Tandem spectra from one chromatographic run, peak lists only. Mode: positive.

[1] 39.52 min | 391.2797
113.1004   250
148.9565   852
167.0024   183
250.9939   23
261.0908   208
277.8625   15
279.1074   999
355.2408   14
373.3591   51
374.3575   14

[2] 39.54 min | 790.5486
184.1063   140
185.1161   31
314.1166   41
331.0620   33
374.3360   27
438.2397   32
453.2126   32
459.2227   22
480.3831   55
492.1618   25
506.2535   42
508.4410   35
547.4122   37
550.3801   34
591.7006   68
605.5635   999
606.5598   34
624.6830   41
649.5857   151
679.2679   27
685.6515   45
691.5453   21
692.7419   24
695.3500   67
700.4054   23
703.5944   33
705.3409   25
731.4462   132
734.4639   34
746.2360   25
747.4897   103
754.8531   23
772.7305   180
773.7090   66
781.4554   206
790.5424   433

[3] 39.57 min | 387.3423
91.0529   686
105.0660   423
107.0836   682
117.1081   407
128.9513   566
164.9183   495
187.2286   452
189.8313   398
195.0965   532
226.1329   457
255.1180   693
296.3276   698
331.1271   999
369.2925   420

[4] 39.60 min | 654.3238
183.9959   48
194.1263   34
226.0968   29
255.2077   69
325.3917   37
340.1006   32
351.3224   36
353.2309   25
369.3445   25
385.4182   22
400.3615   33
402.3378   26
429.4888   27
447.4553   187
448.1534   145
460.6992   56
497.2624   28
533.6881   22
539.2355   26
549.4892   136
567.6232   43
569.2147   49
591.0096   23
592.5272   32
595.9241   27
596.5458   40
598.3807   165
608.6854   28
610.2166   25
616.4438   22
619.4874   62
622.6342   36
624.3494   86
636.2833   153
637.3979   999
638.2989   22

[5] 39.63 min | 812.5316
183.9696   87
207.9163   999
315.1228   23
441.3464   27
454.2658   47
517.7327   35
530.3268   25
594.5085   57
605.6304   933
610.9583   41
627.6852   667
629.6932   65
645.6509   42
654.3774   25
671.6492   54
672.7272   76
682.0554   34
690.2711   55
714.5902   286
715.4143   62
725.6318   802
727.2701   166
730.3145   27
748.0763   43
750.4469   29
751.6311   22
752.5458   83
753.5889   180
754.4840   49
755.1162   42
756.4388   66
768.5972   74
776.8843   40
781.8998   53
783.2300   43
794.5475   95

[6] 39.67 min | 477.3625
134.9824   46
165.2007   68
167.2057   58
211.1119   52
223.0850   53
249.1526   85
256.2868   41
266.2239   93
271.1338   54
293.2024   77
299.2688   48
326.9525   38
329.1313   60
350.1963   55
357.1943   151
359.4297   116
378.1145   175
383.3285   64
388.2816   48
391.8139   131
395.3424   151
397.4477   37
403.2773   76
417.2957   480
419.1888   319
421.1118   75
424.4506   66
430.2945   43
433.2698   333
434.0991   172
449.7605   40
457.2911   52
458.3527   178
459.4040   788
460.3267   999
468.3271   86

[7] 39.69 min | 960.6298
340.0255   175
383.9725   177
464.2740   259
578.2958   171
580.1965   296
609.3778   213
658.6385   187
671.3937   317
698.4886   261
748.4762   245
773.7847   199
777.1241   219
793.2288   333
798.7467   350
806.6240   242
817.0509   236
821.4276   242
822.7468   290
835.6216   229
840.0065   429
841.3663   427
863.3176   178
874.5527   437
875.4135   258
877.4888   369
879.8121   281
881.3259   191
899.0206   279
902.5411   507
916.4882   236
924.5739   355
929.2429   398
938.7241   306
942.9250   514
943.7562   999
945.4011   198

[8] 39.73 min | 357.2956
104.9482   17
115.0375   288
115.9646   18
120.8926   19
138.9907   32
209.9128   44
227.9220   703
237.9171   177
240.8214   19
258.9711   21
267.9639   273
268.9750   26
268.9880   27
276.8114   142
279.9527   34
286.0071   30
286.8062   68
287.0036   127
296.2925   26
298.8433   38
316.8538   999
317.8553   38
326.8478   245
337.9539   20
339.3435   35
343.8056   20

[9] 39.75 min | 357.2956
97.9999   22
114.1138   13
115.0706   422
132.9681   123
163.1330   12
169.1829   19
171.0735   22
177.0482   12
189.2425   17
191.1306   16
199.2018   11
209.1871   19
213.1548   19
225.1200   20
227.0868   149
245.1319   999
254.0579   15
257.0871   30
269.1189   46
281.1664   10
282.1246   14
283.3019   48
297.2504   71
298.3365   24
301.2585   17
315.1740   51
315.9388   18
321.1925   30
323.1750   11
325.3575   25
329.2640   17
339.1950   487
340.0088   91
341.0610   33
357.2927   156

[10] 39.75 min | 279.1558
95.0845   141
109.1000   85
113.0922   85
123.1145   151
135.1148   101
149.0212   999
149.1310   106
197.1296   127
223.0487   667
243.2097   98
261.2174   196

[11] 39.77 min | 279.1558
113.0501   39
139.1194   22
148.9972   241
163.1316   18
167.0727   273
177.2111   28
181.9701   36
191.0349   31
204.1430   20
205.0009   999
207.2561   11
209.1785   28
219.0188   85
220.1109   26
221.2090   10
223.1025   34
233.1640   50
235.1793   39
236.9756   52
237.9583   19
243.0291   68
250.2924   19
251.0365   26
261.1464   237
262.1751   52

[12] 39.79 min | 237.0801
116.9665   765
134.9768   105
152.9871   29
195.0333   999
227.9221   15
237.0800   71

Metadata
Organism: Homo sapiens
Instrument: LTQ Orbitrap Velos
Method: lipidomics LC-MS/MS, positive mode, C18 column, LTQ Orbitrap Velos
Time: 12 h
Extract: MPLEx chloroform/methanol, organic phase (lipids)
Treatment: pandemic H1N1 influenza virus (Cal04)
Material: cultured lung cells, lipid extract
Strain: Calu-3
Data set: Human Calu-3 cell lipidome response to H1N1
